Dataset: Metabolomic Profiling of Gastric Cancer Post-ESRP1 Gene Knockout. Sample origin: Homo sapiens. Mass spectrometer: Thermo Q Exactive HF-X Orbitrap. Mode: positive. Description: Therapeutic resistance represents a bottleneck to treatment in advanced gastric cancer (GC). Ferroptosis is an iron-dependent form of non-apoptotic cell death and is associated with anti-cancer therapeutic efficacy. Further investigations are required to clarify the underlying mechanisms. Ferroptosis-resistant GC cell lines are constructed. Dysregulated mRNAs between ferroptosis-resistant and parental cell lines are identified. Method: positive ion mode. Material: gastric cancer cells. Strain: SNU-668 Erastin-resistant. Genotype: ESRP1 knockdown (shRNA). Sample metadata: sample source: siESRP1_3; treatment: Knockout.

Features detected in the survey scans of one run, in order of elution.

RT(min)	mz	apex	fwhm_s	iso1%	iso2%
6.71	336.3252	2.4e6	2	-	-
6.71	477.3906	2.4e6	16	-	-
6.71	799.5424	1.8e6	4	-	-
6.71	172.1331	1.6e6	9	-	-
6.71	409.3279	1.1e6	3	-	-
6.71	399.3254	1.1e6	3	-	-
6.71	111.0205	1.0e6	2	-	-
6.71	225.1456	8.6e5	3	-	-
6.71	114.0663	8.3e5	7	-	-
6.72	207.0987	1.1e6	3	-	-
6.72	439.3408	9.2e5	3	-	-
6.72	179.1038	8.7e5	9	-	-
6.72	329.1925	8.6e5	12	-	-
6.73	805.5535	9.3e5	4	-	-
6.73	772.5241	8.9e5	2	-	-
6.73	280.1620	8.1e5	9	-	-
6.73	449.5361	7.8e5	3	-	-
6.74	163.0725	2.2e6	21	-	-
6.75	282.1857	1.6e6	2	-	-
6.75	299.8133	1.5e6	12	-	-
6.75	241.8547	1.3e6	12	-	-
6.75	83.0689	1.2e6	9	-	-
6.75	149.0960	8.8e5	6	-	-
6.75	546.3991	8.7e5	8	-	-
6.75	384.2069	8.4e5	2	-	-
6.76	369.2603	3.2e6	22	-	-
6.76	74.0969	2.9e6	62	-	-
6.76	367.3353	2.5e6	3	-	-
6.76	102.1239	2.3e6	6	-	-
6.76	166.0861	1.5e6	13	-	-
6.76	298.3101	1.4e6	2	-	-
6.76	114.0735	1.2e6	11	-	-
6.76	281.1644	9.4e5	13	-	-
6.76	155.0450	8.1e5	11	-	-
6.76	261.2207	7.9e5	4	-	-
6.76	401.3406	9.2e6	3	36	-
6.76	249.1846	1.6e6	12	-	-
6.76	198.8620	1.2e6	11	-	-
6.76	465.3700	1.1e6	2	-	-
6.76	102.1348	8.9e5	3	-	-
